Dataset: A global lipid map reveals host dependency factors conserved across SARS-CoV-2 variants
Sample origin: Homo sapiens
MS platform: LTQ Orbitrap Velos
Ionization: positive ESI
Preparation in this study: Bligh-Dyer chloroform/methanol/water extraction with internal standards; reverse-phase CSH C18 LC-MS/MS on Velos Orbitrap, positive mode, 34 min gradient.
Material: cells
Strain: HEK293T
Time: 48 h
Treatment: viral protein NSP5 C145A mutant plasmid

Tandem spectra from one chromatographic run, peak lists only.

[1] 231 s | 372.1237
M/Z	Relative
356.0784	42
355.3631	12
354.3037	100
353.2239	45
343.2668	10
339.3727	9
331.3007	18
330.1722	8
328.2122	14
327.2207	47
326.1619	8
314.1720	10
312.3323	12
311.3196	10
310.3055	63
272.2422	13
269.2549	8
260.2002	11
182.1774	8
165.0639	13
147.0629	8
102.0633	10

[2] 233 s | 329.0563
M/Z	Relative
311.2766	7
284.2580	10
196.2128	4
196.0054	31
176.9886	7
174.9928	20
151.0649	12
150.0634	20
149.0601	100
116.0707	15
98.9843	92

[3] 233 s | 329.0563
M/Z	Relative
311.2505	90
310.3050	50
301.3074	14
297.3090	7
287.0245	9
284.3517	24
283.2769	12
273.2892	10
271.1278	29
269.3189	8
267.2719	9
259.2401	6
253.0497	100
252.1389	6
251.0176	42
229.2712	20
177.0524	9
175.0759	17
151.0188	32
150.0388	41
149.0218	89
116.1005	12

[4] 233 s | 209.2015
M/Z	Relative
182.1943	23
164.0925	100
152.0024	10
151.1968	8
149.1155	8
139.0911	15
135.1719	32
113.0197	27
99.0662	14

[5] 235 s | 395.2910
M/Z	Relative
378.4379	24
377.2450	100
367.3213	9
359.2209	10
349.7333	10
337.2796	63
335.3512	17
334.3070	11
333.0622	10
332.1487	7
323.3673	5
314.2730	5
313.2180	9
305.3570	6
290.2970	22
289.2780	13
279.2138	5
270.1958	22
265.2655	6
233.1872	6
228.1094	9
203.2445	10

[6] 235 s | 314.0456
M/Z	Relative
297.1877	19
296.2191	57
295.2212	53
285.1978	13
279.1685	9
271.2514	5
270.3242	4
269.2413	12
267.2033	8
255.2341	8
254.2758	12
253.2652	16
232.2911	5
209.0264	51
188.2141	17
185.1049	5
181.0773	6
163.0870	100
151.1270	7
150.0561	14
149.0298	41
146.1386	6

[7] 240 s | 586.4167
M/Z	Relative
569.4207	100
568.5759	15
541.3449	7
349.1921	6
291.1075	11
261.1186	4
233.1246	12
203.0715	5
175.1027	10

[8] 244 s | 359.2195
M/Z	Relative
341.1929	100
323.2802	11
313.2653	12
301.1992	12
299.2150	5
275.1923	5
271.3246	4
256.2162	8
192.1996	4
116.0948	7
107.0575	5

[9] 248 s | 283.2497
M/Z	Relative
255.1967	31
253.2346	5
251.2810	5
249.2062	4
247.8330	6
247.0742	8
241.1438	10
239.2318	10
237.2648	14
226.2303	19
223.2494	8
222.1902	4
212.2368	4
201.1539	13
194.1254	20
183.1885	7
156.0234	6
147.0837	7
141.0105	4
133.1012	7
116.1517	100
100.1165	13

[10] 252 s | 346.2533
M/Z	Relative
336.2958	7
329.3058	4
328.3145	30
327.2904	31
318.1922	9
311.2929	30
301.2217	7
287.2928	18
285.2899	30
284.2973	61
268.1937	19
264.3051	33
262.2272	7
242.1611	28
212.2688	7
200.1402	100
164.1691	9
135.1147	19
118.1412	20

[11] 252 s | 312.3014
M/Z	Relative
212.1645	8
194.1542	4
150.0633	99
149.0600	100

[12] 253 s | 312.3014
M/Z	Relative
295.2776	5
294.2560	52
150.0664	100
149.0822	93

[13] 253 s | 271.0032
M/Z	Relative
253.2560	22
252.3138	6
225.9365	100
211.0108	7
71.9936	14

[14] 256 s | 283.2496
M/Z	Relative
265.1593	4
241.1593	5
194.0094	22
133.0650	4
131.9427	6
116.0708	100

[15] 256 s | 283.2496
M/Z	Relative
265.2686	43
239.2134	9
225.1779	5
223.1924	6
213.0221	14
209.2481	15
194.0717	6
177.2031	6
116.0466	100
100.0954	7
59.0453	6

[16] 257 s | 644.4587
M/Z	Relative
627.3145	100
625.6854	4
599.3973	4
407.2993	6
349.3298	9
291.1266	13
261.1213	5
233.1062	14
203.0495	8
175.0198	12

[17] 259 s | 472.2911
M/Z	Relative
455.1849	100
357.2021	4
248.1684	23
247.1917	27

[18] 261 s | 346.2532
M/Z	Relative
327.3187	60
318.2124	17
314.1865	14
311.2542	10
310.1346	11
293.1323	9
290.1335	6
287.2392	21
285.2785	32
284.2451	78
283.2744	5
264.1683	65
241.0059	20
226.2683	19
213.2197	10
200.1078	100
199.1414	10
180.0366	4
151.0974	8
135.1217	39
119.1416	8
118.1381	8

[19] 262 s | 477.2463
M/Z	Relative
460.3752	11
459.3992	60
458.3932	12
431.4498	9
419.3189	100
418.4679	16
417.2120	25
416.3858	6
415.3808	6
403.4402	10
397.2981	23
395.2536	19
390.3857	8
376.3501	11
375.4464	6
371.3964	4
361.2796	4
310.1326	4
279.2887	22
253.0754	5
225.0849	21
101.0265	4

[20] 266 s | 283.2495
M/Z	Relative
265.1953	45
247.2921	4
241.1531	100
237.1893	10
221.1837	5
213.1039	4
195.0339	5
184.2338	6
177.1237	4
171.1067	11
133.1118	7
89.0767	4

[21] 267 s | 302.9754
M/Z	Relative
302.9756	100
198.9580	2
197.9504	6
166.9862	49

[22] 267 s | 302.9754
M/Z	Relative
285.1819	100
284.3051	46
275.2183	6
271.2415	5
267.1745	13
261.3041	6
257.3134	22
256.2593	15
233.1841	4
224.1289	6
219.1424	6
217.7974	4
198.0936	31
194.1327	7
189.0208	5
187.0572	5
173.0464	4
167.1411	6
159.0822	5
156.1511	5
72.0290	54

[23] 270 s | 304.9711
M/Z	Relative
287.2449	86
286.2148	52
261.3019	7
259.3124	36
249.3011	11
247.2792	8
245.0843	8
235.2772	26
231.2759	13
227.2485	21
223.1258	7
219.1931	7
217.2580	21
203.2136	22
202.2244	14
198.1743	10
193.1492	12
190.1209	14
169.0685	11
151.1778	9
95.1014	8
72.0680	100

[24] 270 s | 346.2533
M/Z	Relative
346.2536	100
242.0006	2
240.9929	42
210.0285	12
178.0563	3

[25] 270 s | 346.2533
M/Z	Relative
328.3030	18
327.3766	7
318.3110	11
305.2422	5
287.3244	9
285.3003	5
264.2903	7
242.0778	6
241.0309	100
210.0507	9
200.1545	5
178.0478	7

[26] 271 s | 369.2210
M/Z	Relative
352.1621	20
351.2289	100
350.3219	48
341.4119	7
333.1762	8
327.1617	17
325.2249	9
324.2697	5
323.2630	5
311.2612	4
309.1707	10
307.2607	6
269.1118	5
250.1376	6
211.0504	5
207.0487	16

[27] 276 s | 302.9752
M/Z	Relative
285.2934	100
284.1523	14
275.3252	16
274.3006	8
267.3268	12
261.2733	8
260.3286	16
259.2922	5
257.2609	70
256.2904	19
247.1475	13
245.1261	14
243.1529	11
242.1790	8
221.0008	6
209.2386	7
206.1827	6
194.1497	11
193.1625	9
109.0685	14
97.1051	5
72.0743	24

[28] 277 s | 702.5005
M/Z	Relative
685.3087	100
667.3835	24
465.3170	4
407.2803	6
349.1273	12
319.0003	5
291.1706	13
261.0352	6
233.0487	23
203.0931	10
175.0097	20

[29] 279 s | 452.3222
M/Z	Relative
435.3032	38
434.5082	12
407.3286	100
406.6979	9
319.0956	5
273.1339	11
261.0993	8
215.1250	37
203.1180	5
175.1829	4
157.0814	81
115.0409	17
99.1261	6

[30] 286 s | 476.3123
M/Z	Relative
459.2858	5
310.1500	19
309.1425	13
228.0719	12
227.0640	100

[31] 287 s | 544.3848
M/Z	Relative
509.5671	35
499.2085	31
455.2256	87
444.2200	32
326.3252	41
310.7757	33
296.1379	96
274.0688	30
267.2686	34
253.0440	28
249.1384	100
214.9723	32
184.0729	63
172.0604	29
156.0805	62
137.1187	30
135.0799	49
133.0854	52
132.0439	36
118.0488	32
106.0652	56
104.1067	36

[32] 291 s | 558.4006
M/Z	Relative
541.3165	65
540.2795	12
539.0491	4
471.2193	100
457.4139	6
447.3144	15
391.2268	11
309.2147	5
297.1908	8
285.2042	21
238.1105	7
135.0031	13

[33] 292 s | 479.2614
M/Z	Relative
479.2562	100
462.5053	77
461.1586	16
438.1992	5
437.4436	6
390.3198	10
358.8074	3
267.1101	6
228.1612	5
151.9367	4

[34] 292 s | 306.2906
M/Z	Relative
288.2144	100
278.2591	48
276.2726	8
271.2960	9
270.3227	20
269.2944	10
268.0766	10
262.2768	11
248.2606	18
246.1727	10
242.3036	8
237.9483	5
222.1349	9
210.2259	6
207.2390	52
191.2440	8
168.1169	34
125.1250	52
113.1490	5
100.0521	6

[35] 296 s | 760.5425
M/Z	Relative
743.4435	100
742.3624	24
741.2770	6
523.2742	8
511.3535	5
465.3943	9
453.3113	4
407.1845	17
349.2177	17
319.2785	5
291.0743	29
261.0497	11
233.0808	50
202.9964	19
184.1139	16
175.1006	32

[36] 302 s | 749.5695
M/Z	Relative
749.5629	80
740.5231	21
732.5323	100
731.4971	100
728.5121	30
723.3336	21
717.4957	28
715.1437	26
700.6527	38
689.4481	54
683.4340	22
681.7522	25
674.4522	52
656.0957	24
642.0217	21
612.8301	37
607.5444	22
602.8060	46
507.5416	47
411.9196	25
384.0966	40
301.2699	66

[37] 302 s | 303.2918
M/Z	Relative
303.2915	42
242.2393	100
241.2363	36
240.2327	14
225.0914	21
199.0763	7
105.0701	19
105.0337	53

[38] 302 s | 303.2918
M/Z	Relative
242.2484	40
241.2702	100
240.2373	19

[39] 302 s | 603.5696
M/Z	Relative
591.8723	12
586.5468	30
585.4727	61
572.7821	17
568.2067	12
567.3675	7
557.2690	7
550.6115	9
545.4512	7
525.0178	29
521.4033	12
515.4720	13
498.3233	7
491.4776	10
467.2619	7
361.2625	9
339.3406	8
303.2866	67
302.2991	100
301.2444	46
277.7797	12
221.1455	22

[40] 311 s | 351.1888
M/Z	Relative
334.1306	12
333.3641	100
332.3609	8
309.3478	18
308.3477	5
307.3513	8
306.3809	10
305.3782	19
301.3314	7
293.2843	29
291.3032	11
287.3474	9
277.3003	9
273.3097	13
267.2503	11
251.3036	6
247.2153	10
245.2355	5
237.1677	6
218.2714	13
191.1154	6
177.1646	10

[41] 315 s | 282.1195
M/Z	Relative
240.9140	12
200.0763	12
184.1700	12
183.8970	11
177.8612	11
177.8453	12
147.8865	12
100.1115	17
100.0693	11
90.0550	100

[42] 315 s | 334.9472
M/Z	Relative
318.1652	7
317.2567	70
316.3297	22
307.2826	15
306.3089	13
303.2977	14
299.2939	12
293.2908	8
292.2611	4
289.3058	27
288.3060	6
275.2744	14
274.2968	19
271.0437	47
239.0044	51
229.9166	100
199.0250	18
168.0417	7
88.0719	5

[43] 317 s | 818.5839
M/Z	Relative
801.5762	100
800.8002	57
799.6524	16
773.5565	9
725.3948	9
703.4848	9
685.4461	11
633.5192	8
581.4920	7
569.4472	8
523.4498	12
511.1994	15
465.1766	21
407.2842	26
377.2709	6
349.2683	26
319.0209	11
291.1387	59
261.2310	23
233.1379	72
203.1189	23
175.1304	31

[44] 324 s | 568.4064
M/Z	Relative
551.4987	10
550.2866	6
523.5235	24
522.8052	7
430.4099	61
429.3973	9
337.3755	4
331.2705	9
273.0667	13
261.1012	4
233.1998	6
215.1003	42
203.1978	8
174.9641	4
159.2021	6
157.0839	100

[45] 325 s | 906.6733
M/Z	Relative
889.7156	100
888.9567	42
887.9716	7
639.4474	5
541.5400	5
523.3739	9
465.1796	15
407.1711	13
349.2507	14
291.2402	17
233.1671	26

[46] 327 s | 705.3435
M/Z	Relative
688.6038	98
687.5070	83
678.5615	21
673.5721	11
660.5101	18
647.4481	16
623.1439	10
611.3563	100
610.1696	33
599.2371	10
580.0685	9
571.3185	98
567.5399	10
508.3221	9
472.3388	9
421.2591	14
420.3382	29
411.2604	11
327.1418	23
326.2299	13
325.3117	10
284.2238	16

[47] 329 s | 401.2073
M/Z	Relative
384.2526	9
383.2823	100
377.8918	5
373.2383	7
365.3098	11
356.3563	5
355.3467	8
354.3588	5
343.2285	9
340.9812	17
339.3799	8
319.3776	5
313.1170	9
312.3426	7
308.7243	6
301.2440	9
296.2364	6
185.1602	4
179.1617	5
177.1438	6
145.1032	5
119.1104	6

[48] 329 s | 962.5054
M/Z	Relative
947.7798	43
944.6047	79
934.6554	54
927.2888	44
926.3218	76
924.5484	41
920.0067	50
918.3447	94
909.5652	45
904.4107	100
902.3952	41
886.5033	50
864.6182	52
863.4451	57
856.1774	53
777.5587	89
733.4323	40
723.4766	43
614.4739	53
605.3533	45
493.2692	95
421.3858	40

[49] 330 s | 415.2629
M/Z	Relative
398.2596	13
397.2220	72
396.3194	8
386.8356	4
383.2436	98
382.0314	11
381.0110	5
379.4215	5
373.1793	5
363.3664	9
357.3113	6
354.3245	4
345.2912	5
337.3853	4
333.1721	8
332.3077	6
329.2889	7
325.1288	100
119.0925	10

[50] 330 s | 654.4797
M/Z	Relative
637.4500	7
636.6390	8
635.5145	6
629.2242	5
596.3351	7
331.2947	6
289.2574	4
273.0798	15
271.2149	4
233.1366	6
231.1767	8
215.0661	45
175.1239	7
173.1357	7
159.1155	6
157.0675	100

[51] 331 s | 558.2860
M/Z	Relative
541.3687	13
540.4515	7
447.8339	4
447.2110	100
135.0431	22

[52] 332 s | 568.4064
M/Z	Relative
551.4965	11
550.5240	6
523.5455	14
522.9266	6
430.3926	100
429.3882	14
331.1831	6
273.2135	14
233.1529	5
215.0778	31
203.1819	6
159.1434	5
157.0627	91

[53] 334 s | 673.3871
M/Z	Relative
574.2572	28
548.5264	100
455.2425	12
423.1981	12

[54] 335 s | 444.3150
M/Z	Relative
427.2105	87
426.3600	83
425.4185	45
424.1761	5
412.1652	7
408.3129	5
402.4814	5
399.2929	5
398.0394	7
386.2887	29
385.2975	7
384.2424	5
383.2033	54
382.2784	8
360.3274	5
357.2656	4
345.0828	8
325.1784	100
277.1863	6
273.0445	77
271.9744	62
259.3107	5

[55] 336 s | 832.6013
M/Z	Relative
815.6052	100
814.9687	75
813.7067	20
812.4274	4
774.6049	4
772.6387	5
768.8776	4
721.3867	5
622.2700	5
581.4319	4
483.5159	9
465.2949	6
407.1895	11
391.2690	9
349.3027	11
333.1622	19
332.4112	4
291.2600	8
275.1599	25
233.2075	13
217.0748	43
174.9810	4

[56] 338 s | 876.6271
M/Z	Relative
859.7298	71
859.0765	92
857.6708	11
831.7196	15
801.7607	6
639.5020	8
581.4662	5
569.2419	9
523.4000	16
511.3568	10
465.4642	32
464.7216	15
435.1404	10
407.4143	26
377.2179	9
349.2180	47
319.3123	12
291.0972	71
261.1258	28
233.1039	100
231.1510	6
203.0866	36

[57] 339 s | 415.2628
M/Z	Relative
397.3096	19
397.2596	91
368.7710	12
363.2720	29
309.1861	21
307.1710	11
264.0977	10
225.0031	11
218.9231	18
190.1778	11
183.0303	11
180.8031	10
163.0750	12
144.0246	12
119.0856	100
95.9546	12

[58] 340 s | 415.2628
M/Z	Relative
398.2980	12
397.3250	100
396.3244	10
383.0965	21
379.3083	6
371.2899	5
369.4167	4
363.3785	5
357.1994	7
355.3888	5
337.1762	4
331.3286	4
327.2679	4
325.3145	23
317.3183	4
309.2346	6
228.9991	4
218.9435	14
183.0687	4
133.1287	6
119.1101	17

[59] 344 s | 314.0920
M/Z	Relative
138.0043	13
136.9966	100
106.0321	5

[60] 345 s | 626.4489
M/Z	Relative
609.4500	7
608.5085	9
581.4795	10
488.4725	26
487.4771	11
465.2087	8
331.3011	5
273.1572	11
233.1494	5
215.1582	39
203.1349	5
175.0958	6
159.1899	7
157.0851	100
